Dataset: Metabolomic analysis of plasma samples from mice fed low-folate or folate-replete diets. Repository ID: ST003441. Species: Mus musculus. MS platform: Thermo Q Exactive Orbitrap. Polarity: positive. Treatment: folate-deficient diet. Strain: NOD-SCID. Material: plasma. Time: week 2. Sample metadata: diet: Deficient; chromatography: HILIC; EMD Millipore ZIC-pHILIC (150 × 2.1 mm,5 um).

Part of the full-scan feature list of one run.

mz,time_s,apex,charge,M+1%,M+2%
251.135,809,9.0e4,-,-,-
337.182,809,8.2e4,-,-,-
358.200,810,5.4e5,1,19,-
293.218,810,2.0e5,-,-,-
185.069,810,1.8e5,-,-,-
226.086,810,1.3e5,-,-,-
147.158,810,1.2e5,-,-,-
130.124,810,9.6e4,-,-,-
147.106,811,4.2e5,-,-,-
130.081,811,3.1e5,-,-,-
331.165,811,1.9e5,-,-,-
130.078,811,1.2e5,-,-,-
353.147,811,9.5e4,-,-,-
413.164,812,1.5e5,-,-,-
289.053,812,8.7e4,-,-,-
483.275,812,8.1e4,-,-,-
347.074,812,7.6e4,-,-,-
315.187,814,3.9e5,1,21,-
112.076,814,1.7e5,-,-,-
477.270,814,1.7e5,-,-,-
369.056,814,9.2e4,-,-,-
148.110,815,4.7e5,-,-,-
101.107,815,2.2e5,-,-,-
207.051,815,1.7e5,-,-,-
90.094,816,2.1e5,-,-,-
147.160,816,2.1e5,-,-,-
154.124,816,1.8e5,-,-,-
130.126,816,1.8e5,-,-,-
461.293,816,8.0e4,-,-,-
147.119,817,4.1e5,-,-,-
130.091,817,3.6e5,-,-,-
130.082,817,2.9e5,-,-,-
148.118,817,1.9e5,-,-,-
337.169,817,1.8e5,-,-,-
527.252,817,1.3e5,-,-,-
273.068,817,9.1e4,-,-,-
130.095,817,8.4e4,-,-,-
435.146,817,8.4e4,-,-,-
311.035,817,7.8e4,-,-,-
359.164,819,4.9e5,-,-,-
147.121,819,1.8e5,-,-,-
136.100,819,1.5e5,-,-,-
102.091,819,1.2e5,-,-,-
499.253,819,1.0e5,-,-,-
147.108,820,3.7e5,-,-,-
147.104,820,1.9e5,-,-,-
177.109,820,1.8e5,-,-,-
137.116,820,1.4e5,-,-,-
363.046,820,1.0e5,-,-,-
147.103,820,9.4e4,-,-,-
505.257,820,8.9e4,-,-,-
147.067,821,1.9e5,-,-,-
210.109,821,1.7e5,-,-,-
315.200,821,1.0e5,-,-,-
199.091,823,1.3e5,-,-,-
267.113,827,8.3e4,-,-,-
84.044,827,8.3e4,-,-,-
209.075,828,1.3e5,-,-,-
225.052,828,7.3e4,-,-,-
231.069,829,1.5e5,-,-,-
212.084,831,9.8e4,-,-,-
853.805,834,1.6e5,-,-,-
918.262,834,1.1e5,-,-,-
803.407,835,2.5e5,-,-,-
975.209,835,2.1e5,-,-,-
858.554,835,1.7e5,-,-,-
975.421,835,1.5e5,-,-,-
803.289,837,2.5e5,-,-,-
803.349,837,2.4e5,-,-,-
853.495,837,2.2e5,-,-,-
909.992,837,1.4e5,-,-,-
803.525,837,1.2e5,-,-,-
918.530,837,1.1e5,-,-,-
212.105,837,1.0e5,-,-,-
975.638,837,1.0e5,-,-,-
853.180,837,7.6e4,-,-,-
405.199,837,7.3e4,-,-,-
975.351,838,1.8e5,-,-,-
981.204,838,8.6e4,-,-,-
910.528,839,2.4e5,-,-,-
758.717,839,2.1e5,-,-,-
803.230,839,2.0e5,-,-,-
910.060,839,1.6e5,3,189,-
175.103,839,1.2e5,-,-,-
212.085,839,1.0e5,-,-,-
980.768,839,1.0e5,-,-,-
434.334,839,8.1e4,-,-,-
910.260,840,2.7e5,-,-,-
803.172,840,2.1e5,-,-,-
918.197,840,1.8e5,-,-,-
858.239,840,1.2e5,-,-,-
980.847,840,1.0e5,-,-,-
915.591,841,1.8e5,-,-,-
175.111,843,7.6e5,-,-,-
175.059,843,3.9e5,-,-,-
975.277,843,3.2e5,-,-,-
975.064,843,2.1e5,-,-,-
853.681,843,1.7e5,-,-,-
915.656,843,1.6e5,-,-,-
175.105,843,1.5e5,-,-,-
365.188,843,7.5e4,-,-,-
70.065,844,4.8e5,-,-,-
910.195,844,4.0e5,-,-,-
175.108,844,3.7e5,-,-,-
910.460,844,1.9e5,-,-,-
915.792,844,1.3e5,-,-,-
131.101,844,9.5e4,-,-,-
853.244,845,1.5e5,-,-,-
180.074,845,1.5e5,-,-,-
803.584,845,1.3e5,-,-,-
915.524,845,1.2e5,3,93,-
217.107,845,1.2e5,-,-,-
114.103,845,1.2e5,-,-,-
157.108,846,3.1e5,-,-,-
853.556,846,2.6e5,-,-,-
853.305,846,2.5e5,-,-,-
861.119,846,1.7e5,-,-,-
396.214,846,1.6e5,-,-,-
408.188,846,1.0e5,-,-,-
317.059,846,9.1e4,-,-,-
75.075,846,8.7e4,-,-,-
116.071,847,6.7e5,-,-,-
349.230,847,4.3e5,-,-,-
853.431,847,2.8e5,-,-,-
219.109,847,2.3e5,-,-,-
138.105,847,2.1e5,-,-,-
853.619,847,2.1e5,-,-,-
167.104,847,2.0e5,-,-,-
853.370,847,1.8e5,-,-,-
74.023,847,8.3e4,-,-,-
371.212,849,8.2e5,1,15,-
184.130,849,2.6e5,-,-,-
213.075,849,2.5e5,-,-,-
235.057,849,2.3e5,-,-,-
975.206,849,1.8e5,-,-,-
359.239,849,1.2e5,-,-,-
131.129,849,9.9e4,-,-,-
241.065,849,8.0e4,-,-,-
184.124,850,8.6e5,-,-,-
175.112,850,7.6e5,-,-,-
393.194,850,2.8e5,-,-,-
175.131,850,2.0e5,-,-,-
381.220,850,2.0e5,-,-,-
238.115,850,1.7e5,-,-,-
253.096,850,1.3e5,-,-,-
931.293,850,1.1e5,-,-,-
384.221,850,9.0e4,-,-,-
403.202,850,7.9e4,-,-,-
177.123,851,4.4e5,-,-,-
179.090,851,3.7e5,-,-,-
975.137,851,2.0e5,-,-,-
910.661,851,1.8e5,-,-,-
159.096,851,1.3e5,-,-,-
415.176,851,1.1e5,-,-,-
254.092,851,1.0e5,-,-,-
391.052,851,9.5e4,-,-,-
207.109,852,3.2e5,-,-,-
185.118,852,1.4e5,-,-,-
175.091,852,1.3e5,-,-,-
259.075,852,1.2e5,-,-,-
853.494,852,9.9e4,-,-,-
80.049,852,8.1e4,-,-,-
229.091,853,1.6e5,-,-,-
981.135,853,1.0e5,-,-,-
237.081,853,1.0e5,-,-,-
931.492,853,8.9e4,-,-,-
984.063,853,7.5e4,-,-,-
175.144,855,1.1e5,-,-,-
208.154,855,7.8e4,-,-,-
175.112,856,4.9e5,-,-,-
975.638,856,8.3e4,-,-,-
844.845,856,7.5e4,-,-,-
803.466,858,1.6e5,-,-,-
910.593,858,8.4e4,-,-,-
853.682,864,1.4e5,-,-,-
803.647,872,8.4e4,-,-,-
975.494,873,9.4e4,-,-,-
868.889,877,7.3e4,-,-,-
673.229,880,2.5e5,-,-,-
616.175,881,2.2e5,-,-,-
803.288,881,9.6e4,-,-,-
617.178,885,1.1e5,-,-,-
290.087,894,9.2e4,-,-,-
278.903,896,1.0e5,-,-,-
220.925,896,9.2e4,-,-,-
141.051,896,7.6e4,-,-,-
138.055,897,1.6e5,-,-,-
163.075,897,7.5e4,-,-,-
808.582,903,8.1e4,-,-,-
233.915,906,8.1e4,-,-,-
164.067,907,1.1e5,-,-,-
142.948,907,1.0e5,-,-,-
147.113,909,8.1e5,-,-,-
212.012,914,8.7e4,-,-,-
156.138,914,8.5e4,-,-,-
147.113,920,7.5e5,-,-,-
674.231,924,8.1e4,-,-,-
212.175,926,8.1e4,-,-,-
97.991,929,1.6e5,-,-,-
396.915,929,1.6e5,-,-,-
192.168,930,2.8e5,-,-,-
96.957,937,7.6e4,-,-,-
189.148,939,7.4e4,-,-,-
82.014,941,7.4e4,-,-,-
262.888,945,4.2e5,-,-,-
257.933,947,7.3e5,-,-,-
284.870,947,2.2e5,-,-,-
306.852,950,8.7e4,-,-,-
337.899,952,2.1e5,-,-,-
342.854,952,1.1e5,-,-,-
149.060,952,9.3e4,-,-,-
156.077,953,5.2e5,-,-,-
261.121,953,1.4e5,-,-,-
391.960,953,1.2e5,-,-,-
104.071,959,5.2e5,-,-,-
241.154,959,1.3e5,-,-,-
212.011,959,1.1e5,-,-,-
212.127,959,7.2e4,-,-,-
165.088,961,2.0e5,-,-,-
162.076,963,7.9e4,-,-,-
114.091,969,5.8e5,-,-,-
86.060,969,1.4e5,-,-,-
84.044,969,9.1e4,-,-,-
217.107,970,9.5e4,-,-,-
207.124,970,8.6e4,-,-,-
228.196,971,3.0e5,-,-,-
74.096,971,9.9e4,-,-,-
192.131,971,7.8e4,-,-,-
400.887,974,1.0e5,-,-,-
322.910,978,9.1e4,-,-,-
213.094,979,1.9e5,-,-,-
110.071,979,9.1e4,-,-,-
73.065,980,9.0e5,-,-,-
189.113,980,1.1e5,-,-,-
190.050,980,8.1e4,-,-,-
199.169,980,7.9e4,-,-,-
230.140,981,3.0e5,-,-,-
172.116,981,1.4e5,-,-,-
352.909,981,8.3e4,-,-,-
136.062,982,7.7e4,-,-,-
126.066,984,7.5e4,-,-,-
382.876,985,1.3e5,-,-,-
311.944,985,1.1e5,-,-,-
194.118,986,2.4e5,-,-,-
205.086,986,1.4e5,-,-,-
212.177,986,1.3e5,-,-,-
351.937,986,1.3e5,-,-,-
375.937,986,1.1e5,-,-,-
318.938,986,7.7e4,-,-,-
274.932,987,1.2e5,-,-,-
212.081,987,1.2e5,-,-,-
125.107,987,9.6e4,-,-,-
202.180,990,2.1e5,-,-,-
452.880,990,1.2e5,-,-,-
142.086,993,8.8e4,-,-,-
235.913,995,1.5e5,-,-,-
304.899,995,1.2e5,-,-,-
209.069,996,7.2e4,-,-,-
103.955,1003,1.2e5,-,-,-
125.071,1008,6.7e5,-,-,-
251.000,1008,7.2e4,-,-,-
154.044,1009,1.1e5,-,-,-
171.138,1009,1.1e5,-,-,-
331.002,1009,7.8e4,-,-,-
194.085,1010,3.2e5,-,-,-
123.055,1010,1.3e5,-,-,-
212.013,1010,1.2e5,-,-,-
212.109,1012,1.3e5,-,-,-
352.921,1012,8.8e4,-,-,-
240.142,1012,7.8e4,-,-,-
215.094,1013,1.4e5,-,-,-
197.017,1013,7.3e4,-,-,-
212.103,1015,2.5e5,-,-,-
212.177,1016,1.3e5,-,-,-
212.084,1020,3.5e5,-,-,-
276.195,1021,3.5e5,-,-,-
233.967,1021,1.1e5,-,-,-
378.900,1021,8.6e4,-,-,-
113.071,1025,1.0e5,-,-,-
239.139,1026,4.6e5,-,-,-
162.929,1026,1.2e5,-,-,-
212.106,1027,3.0e5,-,-,-
212.087,1029,2.8e5,-,-,-
445.164,1030,2.8e5,-,-,-
400.243,1030,1.5e5,-,-,-
123.964,1030,9.7e4,-,-,-
277.199,1030,8.2e4,-,-,-
257.149,1031,1.4e5,-,-,-
119.090,1032,7.8e4,-,-,-
329.005,1033,2.0e5,-,-,-
193.095,1035,2.1e5,-,-,-
166.097,1035,1.8e5,-,-,-
438.841,1035,7.7e4,-,-,-
128.071,1036,1.2e5,-,-,-
219.195,1036,8.2e4,-,-,-
198.001,1037,9.7e4,-,-,-
136.950,1037,8.2e4,-,-,-
297.960,1037,7.9e4,-,-,-
212.081,1040,9.6e4,-,-,-
244.932,1040,8.5e4,-,-,-
233.915,1043,1.8e5,-,-,-
109.101,1043,1.6e5,-,-,-
152.047,1044,3.0e5,-,-,-
218.936,1044,7.8e4,-,-,-
214.099,1046,3.2e5,-,-,-
155.107,1046,2.7e5,-,-,-
374.903,1046,2.1e5,-,-,-
168.138,1046,1.9e5,-,-,-
226.180,1046,8.1e4,-,-,-
168.069,1047,2.4e5,-,-,-
186.124,1047,1.3e5,-,-,-
274.944,1048,9.2e4,-,-,-
172.133,1049,7.5e5,-,-,-
139.050,1049,1.1e5,-,-,-
212.175,1050,1.2e5,-,-,-
143.040,1052,1.9e5,-,-,-
406.202,1052,7.6e4,-,-,-
164.930,1053,1.3e5,-,-,-
212.081,1054,1.1e5,-,-,-
296.926,1055,1.2e5,-,-,-
202.922,1057,2.3e5,-,-,-
186.944,1057,1.8e5,-,-,-
202.934,1057,8.2e4,-,-,-
266.914,1057,7.9e4,-,-,-
126.103,1058,2.3e5,-,-,-
268.893,1058,1.3e5,-,-,-
186.912,1058,1.1e5,-,-,-
173.117,1058,9.8e4,-,-,-
212.015,1058,9.2e4,-,-,-
173.136,1058,9.1e4,-,-,-
194.118,1059,1.6e5,-,-,-
290.884,1059,1.5e5,-,-,-
250.891,1059,1.4e5,-,-,-
226.936,1059,1.4e5,-,-,-
308.885,1059,9.9e4,-,-,-
226.904,1059,9.6e4,-,-,-
145.985,1059,8.7e4,-,-,-
405.199,1060,3.4e5,-,-,-
358.879,1060,1.0e5,-,-,-
374.857,1060,9.9e4,-,-,-
396.848,1060,8.6e4,-,-,-
356.856,1060,7.5e4,-,-,-
414.849,1060,7.3e4,-,-,-
236.073,1061,3.2e5,-,-,-
316.188,1061,9.6e4,-,-,-
228.007,1064,9.5e4,-,-,-
146.980,1066,7.4e5,-,-,-
194.115,1066,4.2e5,-,-,-
158.154,1066,2.2e5,-,-,-
919.733,1066,8.8e4,-,-,-
203.223,1067,1.9e5,-,-,-
253.059,1067,1.9e5,-,-,-
128.961,1069,5.9e5,-,-,-
296.051,1069,4.7e5,-,-,-
180.964,1069,2.2e5,-,-,-
214.028,1071,1.8e5,-,-,-
441.296,1071,1.0e5,-,-,-
128.945,1072,4.4e5,-,-,-
315.906,1072,2.3e5,-,-,-
140.972,1072,2.0e5,-,-,-
84.963,1073,2.9e5,-,-,-
413.872,1073,2.2e5,-,-,-
572.850,1073,1.4e5,-,-,-
100.076,1073,1.2e5,-,-,-
102.055,1074,8.9e5,-,-,-
678.768,1074,8.7e5,-,-,-
707.809,1074,8.6e5,-,-,-
213.110,1074,8.1e5,-,-,-
171.099,1074,6.2e5,-,-,-
954.683,1074,5.4e5,-,-,-
235.011,1074,3.1e5,-,-,-
895.782,1074,2.9e5,-,-,-
467.343,1074,2.8e5,-,-,-
275.032,1074,2.8e5,-,-,-
666.320,1074,2.6e5,-,-,-
404.886,1074,2.4e5,-,-,-
136.022,1074,2.0e5,-,-,-
923.683,1074,1.9e5,-,-,-
712.257,1074,1.7e5,-,-,-
286.928,1074,1.6e5,-,-,-
497.855,1075,8.9e5,-,-,-
844.773,1075,8.2e5,-,-,-
645.810,1075,7.9e5,-,-,-
656.801,1075,7.9e5,-,-,-
884.793,1075,7.3e5,-,-,-
718.801,1075,6.5e5,-,-,-
990.756,1075,6.5e5,-,-,-
791.792,1075,6.1e5,-,-,-
727.819,1075,5.4e5,-,-,-
685.827,1075,5.4e5,-,-,-
950.737,1075,5.3e5,-,-,-
360.878,1075,4.7e5,-,-,-
694.845,1075,4.3e5,-,-,-
817.719,1075,4.2e5,-,-,-
610.863,1075,4.2e5,-,-,-
319.903,1075,4.1e5,-,-,-
793.764,1075,4.0e5,-,-,-
709.782,1075,3.8e5,-,-,-
455.864,1075,3.7e5,-,-,-
274.935,1075,2.9e5,-,-,-
